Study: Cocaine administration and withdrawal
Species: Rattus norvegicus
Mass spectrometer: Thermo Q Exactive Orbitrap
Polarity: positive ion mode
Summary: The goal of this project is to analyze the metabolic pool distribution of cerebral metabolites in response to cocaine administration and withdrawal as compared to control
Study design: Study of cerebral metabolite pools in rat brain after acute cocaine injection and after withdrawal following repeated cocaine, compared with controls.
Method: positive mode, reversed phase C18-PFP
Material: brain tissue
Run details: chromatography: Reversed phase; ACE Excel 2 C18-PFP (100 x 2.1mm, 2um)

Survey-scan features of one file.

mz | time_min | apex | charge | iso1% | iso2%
857.5 | 4.40 | 4.1e4 | - | - | -
927.5 | 4.40 | 3.7e4 | - | - | -
998.0 | 4.40 | 3.6e4 | 1 | 69 | -
908.5 | 4.40 | 3.5e4 | - | - | -
611.3 | 4.41 | 1.3e5 | 1 | 29 | 13
920.0 | 4.41 | 6.3e4 | 1 | 68 | -
454.4 | 4.41 | 6.2e4 | 1 | 27 | -
848.5 | 4.41 | 4.7e4 | 1 | 46 | -
909.9 | 4.41 | 4.4e4 | 1 | 63 | -
909.1 | 4.41 | 4.4e4 | - | - | -
970.5 | 4.41 | 4.4e4 | - | - | -
856.9 | 4.41 | 4.1e4 | - | - | -
463.1 | 4.41 | 6.7e4 | - | - | -
612.8 | 4.41 | 6.6e4 | - | - | -
606.4 | 4.41 | 5.9e4 | 1 | 37 | -
605.4 | 4.41 | 4.5e4 | - | - | -
594.0 | 4.41 | 4.4e4 | - | - | -
174.2 | 4.41 | 3.2e4 | - | - | -
599.5 | 4.41 | 3.1e4 | 1 | 59 | -
626.0 | 4.43 | 1.4e5 | - | - | -
915.1 | 4.43 | 6.9e4 | 1 | 50 | -
620.2 | 4.43 | 6.8e4 | 1 | 51 | -
614.5 | 4.43 | 5.8e4 | - | - | -
475.1 | 4.43 | 4.9e4 | - | - | -
891.8 | 4.43 | 4.3e4 | - | - | -
461.3 | 4.43 | 4.1e4 | - | - | -
929.7 | 4.43 | 3.5e4 | - | - | -
474.1 | 4.44 | 6.7e4 | - | - | -
989.2 | 4.44 | 4.7e4 | - | - | -
203.1 | 4.44 | 4.3e4 | - | - | -
485.0 | 4.44 | 1.1e5 | - | - | -
999.7 | 4.44 | 6.5e4 | - | - | -
486.2 | 4.44 | 6.2e4 | - | - | -
175.0 | 4.44 | 5.1e4 | - | - | -
642.1 | 4.44 | 4.2e4 | - | - | -
472.1 | 4.44 | 3.9e4 | - | - | -
480.4 | 4.44 | 3.6e4 | 1 | 51 | -
888.1 | 4.44 | 3.3e4 | - | - | -
640.5 | 4.45 | 6.8e4 | - | - | -
819.0 | 4.45 | 4.5e4 | - | - | -
160.3 | 4.45 | 3.9e4 | - | - | -
496.1 | 4.46 | 8.2e4 | - | - | -
842.2 | 4.46 | 7.3e4 | - | - | -
656.7 | 4.46 | 3.7e4 | - | - | -
487.3 | 4.46 | 3.4e4 | - | - | -
655.3 | 4.46 | 1.1e5 | - | - | -
941.1 | 4.46 | 6.0e4 | - | - | -
497.3 | 4.46 | 5.6e4 | - | - | -
644.0 | 4.46 | 4.3e4 | - | - | -
954.3 | 4.46 | 3.4e4 | - | - | -
508.3 | 4.46 | 3.1e4 | - | - | -
483.1 | 4.46 | 3.1e4 | - | - | -
894.3 | 4.46 | 3.0e4 | - | - | -
968.3 | 4.47 | 5.6e4 | 1 | 29 | -
218.2 | 4.47 | 4.4e4 | - | - | -
489.9 | 4.47 | 4.0e4 | - | - | -
498.4 | 4.47 | 3.7e4 | 1 | 30 | -
938.6 | 4.47 | 3.6e4 | - | - | -
494.1 | 4.47 | 3.2e4 | - | - | -
669.9 | 4.48 | 1.1e5 | - | - | -
290.2 | 4.48 | 8.3e4 | - | - | -
980.4 | 4.48 | 7.4e4 | - | - | -
946.5 | 4.48 | 6.7e4 | 1 | 27 | -
944.0 | 4.48 | 5.7e4 | 1 | 83 | -
502.7 | 4.48 | 4.4e4 | - | - | -
939.1 | 4.48 | 4.4e4 | - | - | -
996.1 | 4.48 | 4.2e4 | - | - | -
957.5 | 4.48 | 4.2e4 | - | - | -
503.5 | 4.48 | 3.9e4 | - | - | -
291.2 | 4.48 | 3.8e4 | - | - | -
975.4 | 4.48 | 3.3e4 | - | - | -
658.6 | 4.48 | 3.2e4 | - | - | -
684.4 | 4.49 | 5.7e4 | - | - | -
946.1 | 4.49 | 5.4e4 | 1 | 72 | -
951.7 | 4.49 | 5.3e4 | - | - | -
934.5 | 4.49 | 5.2e4 | - | - | -
519.0 | 4.49 | 4.9e4 | - | - | -
901.9 | 4.49 | 4.7e4 | - | - | -
504.9 | 4.49 | 4.5e4 | - | - | -
851.4 | 4.49 | 4.1e4 | - | - | -
858.3 | 4.49 | 4.0e4 | - | - | -
933.1 | 4.49 | 3.5e4 | - | - | -
778.1 | 4.49 | 3.5e4 | - | - | -
962.5 | 4.49 | 3.3e4 | - | - | -
811.4 | 4.49 | 3.2e4 | - | - | -
871.0 | 4.49 | 1.2e5 | 1 | 37 | -
865.7 | 4.49 | 1.2e5 | - | - | -
518.0 | 4.49 | 7.8e4 | - | - | -
883.9 | 4.49 | 6.4e4 | - | - | -
873.2 | 4.49 | 5.5e4 | - | - | -
873.9 | 4.49 | 5.0e4 | 1 | 85 | -
892.5 | 4.49 | 4.9e4 | - | - | -
513.8 | 4.49 | 4.7e4 | 1 | 49 | -
886.2 | 4.49 | 4.6e4 | - | - | -
979.5 | 4.49 | 4.5e4 | - | - | -
519.4 | 4.49 | 4.4e4 | - | - | -
501.0 | 4.49 | 3.9e4 | - | - | -
932.3 | 4.49 | 3.7e4 | - | - | -
679.0 | 4.49 | 3.3e4 | - | - | -
509.5 | 4.49 | 3.1e4 | - | - | -
798.6 | 4.49 | 3.1e4 | - | - | -
810.3 | 4.49 | 3.0e4 | - | - | -
529.1 | 4.50 | 5.5e4 | - | - | -
524.8 | 4.50 | 4.7e4 | - | - | -
919.4 | 4.50 | 4.2e4 | - | - | -
808.9 | 4.50 | 4.1e4 | - | - | -
886.7 | 4.50 | 4.1e4 | 1 | 76 | -
820.2 | 4.50 | 3.7e4 | - | - | -
810.9 | 4.50 | 3.7e4 | - | - | -
283.7 | 4.50 | 3.6e4 | - | - | -
530.2 | 4.50 | 3.6e4 | - | - | -
902.4 | 4.50 | 3.5e4 | - | - | -
818.3 | 4.50 | 3.5e4 | - | - | -
888.2 | 4.50 | 3.5e4 | - | - | -
882.7 | 4.50 | 3.5e4 | - | - | -
816.3 | 4.50 | 3.4e4 | - | - | -
809.5 | 4.50 | 3.3e4 | - | - | -
463.5 | 4.50 | 3.2e4 | - | - | -
95.6 | 4.51 | 1.4e5 | - | - | -
247.2 | 4.51 | 1.2e5 | 1 | 21 | -
985.0 | 4.51 | 9.5e4 | - | - | -
789.6 | 4.51 | 6.9e4 | - | - | -
699.2 | 4.51 | 5.5e4 | 1 | 44 | -
255.0 | 4.51 | 4.9e4 | - | - | -
470.7 | 4.51 | 4.9e4 | - | - | -
812.0 | 4.51 | 3.4e4 | - | - | -
257.9 | 4.51 | 3.3e4 | - | - | -
701.0 | 4.51 | 3.2e4 | - | - | -
520.6 | 4.51 | 3.1e4 | - | - | -
284.2 | 4.51 | 3.1e4 | - | - | -
256.9 | 4.52 | 9.2e4 | - | - | -
449.3 | 4.52 | 5.7e4 | - | - | -
933.7 | 4.52 | 5.5e4 | - | - | -
540.0 | 4.52 | 5.3e4 | - | - | -
522.9 | 4.52 | 4.3e4 | - | - | -
527.0 | 4.52 | 3.7e4 | - | - | -
853.3 | 4.52 | 3.6e4 | - | - | -
799.6 | 4.52 | 3.4e4 | - | - | -
210.2 | 4.52 | 1.3e5 | - | - | -
231.2 | 4.52 | 6.6e4 | - | - | -
941.8 | 4.52 | 4.6e4 | - | - | -
993.4 | 4.52 | 4.1e4 | - | - | -
317.1 | 4.52 | 3.4e4 | - | - | -
926.4 | 4.53 | 1.2e5 | - | - | -
208.4 | 4.53 | 1.2e5 | - | - | -
552.3 | 4.53 | 6.7e4 | - | - | -
916.3 | 4.53 | 5.7e4 | - | - | -
206.5 | 4.53 | 4.2e4 | - | - | -
389.3 | 4.53 | 3.7e4 | - | - | -
547.4 | 4.53 | 3.3e4 | - | - | -
541.5 | 4.53 | 3.2e4 | - | - | -
542.5 | 4.53 | 3.1e4 | - | - | -
322.2 | 4.54 | 5.4e4 | 1 | 29 | 14
930.1 | 4.54 | 5.3e4 | - | - | -
549.1 | 4.54 | 4.9e4 | 1 | 29 | -
928.9 | 4.54 | 4.3e4 | - | - | -
547.0 | 4.54 | 3.8e4 | 1 | 30 | -
538.0 | 4.54 | 3.5e4 | - | - | -
533.8 | 4.54 | 3.5e4 | - | - | -
992.5 | 4.54 | 1.0e5 | - | - | -
868.7 | 4.54 | 8.4e4 | - | - | -
918.7 | 4.54 | 6.8e4 | - | - | -
562.0 | 4.54 | 6.6e4 | - | - | -
743.3 | 4.54 | 5.4e4 | - | - | -
772.2 | 4.54 | 4.6e4 | - | - | -
558.1 | 4.54 | 4.5e4 | 1 | 31 | -
563.2 | 4.54 | 4.4e4 | - | - | -
553.4 | 4.54 | 4.2e4 | - | - | -
996.4 | 4.54 | 4.0e4 | - | - | -
962.2 | 4.54 | 3.6e4 | 1 | 55 | -
283.0 | 4.54 | 3.3e4 | - | - | -
940.6 | 4.55 | 7.1e4 | - | - | -
869.4 | 4.55 | 5.7e4 | - | - | -
574.0 | 4.55 | 4.1e4 | 1 | 44 | -
937.0 | 4.55 | 3.8e4 | 1 | 34 | -
560.2 | 4.55 | 3.6e4 | - | - | -
758.5 | 4.55 | 3.6e4 | - | - | -
906.7 | 4.55 | 3.4e4 | - | - | -
988.4 | 4.55 | 3.4e4 | - | - | -
555.5 | 4.55 | 3.3e4 | - | - | -
573.0 | 4.56 | 6.5e4 | - | - | -
556.2 | 4.56 | 4.7e4 | - | - | -
984.1 | 4.56 | 4.6e4 | - | - | -
332.1 | 4.56 | 4.4e4 | - | - | -
564.4 | 4.56 | 3.5e4 | - | - | -
331.0 | 4.56 | 9.9e4 | - | - | -
926.0 | 4.56 | 6.1e4 | 1 | 79 | -
314.2 | 4.56 | 5.3e4 | - | - | -
575.5 | 4.56 | 4.4e4 | 1 | 37 | -
760.2 | 4.56 | 3.3e4 | - | - | -
239.1 | 4.56 | 3.1e4 | - | - | -
579.8 | 4.57 | 5.0e4 | - | - | -
586.4 | 4.57 | 4.3e4 | 1 | 39 | -
811.4 | 4.57 | 4.0e4 | - | - | -
261.2 | 4.57 | 3.6e4 | - | - | -
567.0 | 4.57 | 3.1e4 | - | - | -
889.8 | 4.58 | 1.1e5 | - | - | -
192.2 | 4.58 | 9.4e4 | - | - | -
796.2 | 4.58 | 7.8e4 | - | - | -
895.5 | 4.58 | 5.9e4 | - | - | -
894.9 | 4.58 | 4.8e4 | 1 | 65 | -
822.0 | 4.58 | 4.2e4 | 1 | 72 | -
940.2 | 4.58 | 4.0e4 | - | - | -
897.1 | 4.58 | 3.6e4 | - | - | -
998.6 | 4.58 | 3.4e4 | - | - | -
591.0 | 4.58 | 3.1e4 | - | - | -
994.1 | 4.59 | 5.7e4 | - | - | -
924.6 | 4.59 | 4.9e4 | - | - | -
842.9 | 4.59 | 4.8e4 | - | - | -
827.4 | 4.59 | 3.8e4 | - | - | -
206.0 | 4.59 | 3.1e4 | - | - | -
990.1 | 4.60 | 7.5e4 | - | - | -
408.3 | 4.60 | 5.7e4 | 1 | 28 | -
872.2 | 4.60 | 5.1e4 | - | - | -
599.8 | 4.60 | 3.3e4 | - | - | -
930.8 | 4.61 | 7.5e4 | - | - | -
615.2 | 4.61 | 5.0e4 | - | - | -
923.8 | 4.62 | 8.2e4 | - | - | -
980.9 | 4.62 | 3.6e4 | - | - | -
317.3 | 4.63 | 4.3e4 | - | - | -
992.8 | 4.64 | 1.2e5 | - | - | -
223.1 | 4.64 | 1.1e5 | - | - | -
200.1 | 4.70 | 3.0e4 | - | - | -
186.4 | 4.71 | 5.2e4 | - | - | -
153.1 | 4.72 | 3.4e4 | - | - | -
242.3 | 4.73 | 9.4e4 | 1 | 28 | -
201.0 | 4.73 | 5.0e4 | - | - | -
257.2 | 4.73 | 5.0e4 | 1 | 26 | -
612.1 | 4.73 | 3.6e4 | - | - | -
256.2 | 4.73 | 1.5e5 | - | - | -
95.4 | 4.73 | 9.4e4 | - | - | -
255.4 | 4.73 | 5.3e4 | - | - | -
620.9 | 4.73 | 3.4e4 | - | - | -
851.9 | 4.74 | 3.1e4 | - | - | -
643.6 | 4.75 | 3.2e4 | - | - | -
401.5 | 4.76 | 4.4e4 | 1 | 28 | -
782.1 | 4.77 | 8.5e4 | - | - | -
395.5 | 4.77 | 6.1e4 | - | - | -
228.3 | 4.79 | 3.8e4 | - | - | -
942.6 | 4.80 | 7.1e4 | - | - | -
903.9 | 4.80 | 5.6e4 | - | - | -
182.2 | 4.80 | 3.4e4 | - | - | -
925.4 | 4.80 | 1.2e5 | 1 | 22 | -
244.3 | 4.80 | 7.9e4 | 1 | 19 | -
200.4 | 4.82 | 3.1e4 | - | - | -
806.6 | 4.84 | 3.7e4 | - | - | -
935.7 | 4.84 | 1.5e5 | - | - | -
975.0 | 4.84 | 1.5e5 | - | - | -
920.9 | 4.84 | 1.3e5 | - | - | -
883.7 | 4.84 | 1.3e5 | - | - | -
888.4 | 4.84 | 1.2e5 | - | - | -
870.6 | 4.84 | 1.2e5 | 1 | 85 | -
855.6 | 4.84 | 1.2e5 | - | - | -
950.1 | 4.84 | 1.2e5 | - | - | -
917.3 | 4.84 | 9.9e4 | - | - | -
862.3 | 4.84 | 8.9e4 | 1 | 45 | -
849.0 | 4.84 | 7.6e4 | 1 | 22 | -
985.4 | 4.84 | 7.5e4 | - | - | -
840.7 | 4.84 | 6.3e4 | - | - | -
978.1 | 4.85 | 1.5e5 | - | - | -
921.7 | 4.85 | 1.4e5 | - | - | -
953.2 | 4.85 | 1.4e5 | - | - | -
912.8 | 4.85 | 1.4e5 | - | - | -
981.2 | 4.85 | 1.3e5 | - | - | -
998.0 | 4.85 | 1.3e5 | - | - | -
898.9 | 4.85 | 1.3e5 | - | - | -
948.6 | 4.85 | 1.3e5 | 1 | 92 | -
934.6 | 4.85 | 1.2e5 | - | - | -
878.3 | 4.85 | 1.2e5 | - | - | -
914.9 | 4.85 | 1.2e5 | - | - | -
810.3 | 4.85 | 1.1e5 | - | - | -
841.6 | 4.85 | 1.1e5 | - | - | -
911.0 | 4.85 | 9.1e4 | - | - | -
854.7 | 4.85 | 7.0e4 | - | - | -
94.5 | 4.85 | 3.8e4 | - | - | -
989.7 | 4.86 | 1.5e5 | - | - | -
851.2 | 4.86 | 9.4e4 | - | - | -
834.2 | 4.86 | 8.8e4 | - | - | -
838.5 | 4.86 | 8.1e4 | - | - | -
822.0 | 4.86 | 8.1e4 | - | - | -
785.3 | 4.86 | 7.3e4 | - | - | -
990.2 | 4.86 | 6.0e4 | - | - | -
817.5 | 4.86 | 5.6e4 | - | - | -
892.1 | 4.87 | 1.2e5 | - | - | -
887.2 | 4.87 | 8.0e4 | - | - | -
219.1 | 4.87 | 5.4e4 | - | - | -
866.6 | 4.87 | 4.4e4 | - | - | -
902.2 | 4.88 | 1.3e5 | - | - | -
880.9 | 4.88 | 1.2e5 | - | - | -
805.3 | 4.88 | 9.1e4 | - | - | -
909.9 | 4.88 | 8.7e4 | - | - | -
980.2 | 4.88 | 6.6e4 | - | - | -
973.9 | 4.88 | 6.4e4 | - | - | -
197.2 | 4.88 | 4.0e4 | - | - | -
809.2 | 4.88 | 3.2e4 | - | - | -
813.6 | 4.88 | 1.2e5 | - | - | -
864.4 | 4.88 | 9.9e4 | - | - | -
988.8 | 4.88 | 9.3e4 | - | - | -
986.9 | 4.88 | 9.2e4 | 1 | 76 | -
930.6 | 4.88 | 9.1e4 | - | - | -
872.0 | 4.88 | 9.1e4 | - | - | -
919.0 | 4.88 | 7.4e4 | - | - | -
909.1 | 4.88 | 6.7e4 | - | - | -
943.0 | 4.88 | 6.3e4 | - | - | -
164.9 | 4.88 | 5.9e4 | - | - | -
829.6 | 4.88 | 5.5e4 | - | - | -
206.2 | 4.88 | 3.7e4 | - | - | -
771.5 | 4.88 | 3.6e4 | - | - | -
935.1 | 4.89 | 1.3e5 | - | - | -
984.9 | 4.89 | 1.1e5 | - | - | -
977.4 | 4.89 | 9.0e4 | - | - | -
736.7 | 4.89 | 7.8e4 | - | - | -
973.2 | 4.89 | 7.8e4 | - | - | -
187.1 | 4.89 | 7.1e4 | - | - | -
740.1 | 4.89 | 5.8e4 | - | - | -
767.7 | 4.89 | 5.3e4 | - | - | -
949.0 | 4.89 | 4.6e4 | - | - | -
895.5 | 4.90 | 7.7e4 | - | - | -
200.9 | 4.90 | 5.1e4 | - | - | -
828.6 | 4.90 | 4.0e4 | - | - | -
172.2 | 4.90 | 3.8e4 | - | - | -
815.5 | 4.90 | 7.0e4 | - | - | -
830.7 | 4.90 | 6.6e4 | - | - | -
914.3 | 4.90 | 5.9e4 | - | - | -
837.3 | 4.90 | 5.5e4 | - | - | -
946.0 | 4.90 | 5.0e4 | - | - | -
920.1 | 4.90 | 4.5e4 | - | - | -
922.3 | 4.90 | 4.2e4 | - | - | -
871.5 | 4.90 | 3.2e4 | - | - | -
937.9 | 4.91 | 6.6e4 | 1 | 82 | -
782.0 | 4.91 | 5.4e4 | - | - | -
925.9 | 4.91 | 5.1e4 | - | - | -
975.6 | 4.91 | 4.8e4 | - | - | -
794.8 | 4.91 | 3.7e4 | - | - | -
405.4 | 4.93 | 7.0e4 | - | - | -
964.3 | 4.93 | 6.2e4 | - | - | -
908.7 | 4.93 | 5.8e4 | - | - | -
928.7 | 4.93 | 5.5e4 | - | - | -
874.6 | 4.93 | 5.3e4 | 1 | 69 | -
376.3 | 4.93 | 4.2e4 | 1 | 35 | -
947.8 | 4.93 | 3.5e4 | - | - | -
860.7 | 4.93 | 3.3e4 | - | - | -
889.9 | 4.93 | 8.8e4 | - | - | -
827.9 | 4.93 | 8.7e4 | - | - | -
905.8 | 4.93 | 7.7e4 | - | - | -
408.5 | 4.93 | 6.9e4 | - | - | -
293.6 | 4.93 | 6.2e4 | - | - | -
265.0 | 4.93 | 5.8e4 | - | - | -
971.5 | 4.93 | 5.2e4 | - | - | -
948.4 | 4.93 | 5.1e4 | - | - | -
863.3 | 4.93 | 4.3e4 | - | - | -
406.2 | 4.93 | 3.7e4 | - | - | -
994.4 | 4.93 | 3.6e4 | - | - | -
966.5 | 4.93 | 3.4e4 | - | - | -
296.2 | 4.93 | 3.4e4 | - | - | -
253.1 | 4.94 | 6.0e4 | - | - | -
945.4 | 4.94 | 5.7e4 | - | - | -
262.8 | 4.94 | 4.8e4 | - | - | -
404.4 | 4.94 | 4.1e4 | - | - | -
270.1 | 4.94 | 4.0e4 | - | - | -
801.8 | 4.94 | 3.4e4 | - | - | -
835.8 | 4.95 | 9.4e4 | - | - | -
923.1 | 4.95 | 7.3e4 | - | - | -
924.7 | 4.95 | 7.1e4 | - | - | -
848.3 | 4.95 | 5.8e4 | - | - | -
970.0 | 4.95 | 5.4e4 | - | - | -
899.6 | 4.95 | 5.3e4 | - | - | -
879.1 | 4.96 | 7.3e4 | - | - | -
820.5 | 4.96 | 3.7e4 | - | - | -
972.9 | 4.96 | 3.4e4 | - | - | -
931.7 | 4.96 | 3.1e4 | - | - | -
914.9 | 4.97 | 9.4e4 | - | - | -
901.7 | 4.97 | 6.6e4 | - | - | -
847.1 | 4.97 | 3.4e4 | - | - | -
231.2 | 4.97 | 3.3e4 | - | - | -
505.6 | 4.98 | 7.0e4 | - | - | -
925.1 | 4.98 | 4.9e4 | - | - | -
999.0 | 4.98 | 4.1e4 | - | - | -
179.2 | 4.99 | 1.0e5 | - | - | -
187.0 | 4.99 | 5.0e4 | - | - | -
841.0 | 4.99 | 3.9e4 | - | - | -
473.5 | 5.00 | 1.2e5 | 1 | 25 | -
498.0 | 5.00 | 4.2e4 | - | - | -
474.4 | 5.00 | 3.1e4 | - | - | -
467.2 | 5.00 | 3.1e4 | - | - | -
853.7 | 5.00 | 4.3e4 | - | - | -
246.2 | 5.01 | 5.6e4 | - | - | -
200.3 | 5.01 | 5.1e4 | - | - | -
936.3 | 5.01 | 4.3e4 | - | - | -
202.0 | 5.02 | 4.2e4 | - | - | -
911.7 | 5.02 | 3.5e4 | - | - | -
384.0 | 5.03 | 4.8e4 | - | - | -
952.3 | 5.03 | 3.7e4 | - | - | -
215.1 | 5.03 | 3.6e4 | - | - | -
326.5 | 5.03 | 1.0e5 | - | - | -
340.4 | 5.03 | 6.0e4 | - | - | -
232.0 | 5.03 | 5.7e4 | - | - | -
164.3 | 5.03 | 5.2e4 | - | - | -
269.1 | 5.03 | 3.8e4 | - | - | -
264.0 | 5.03 | 3.7e4 | - | - | -
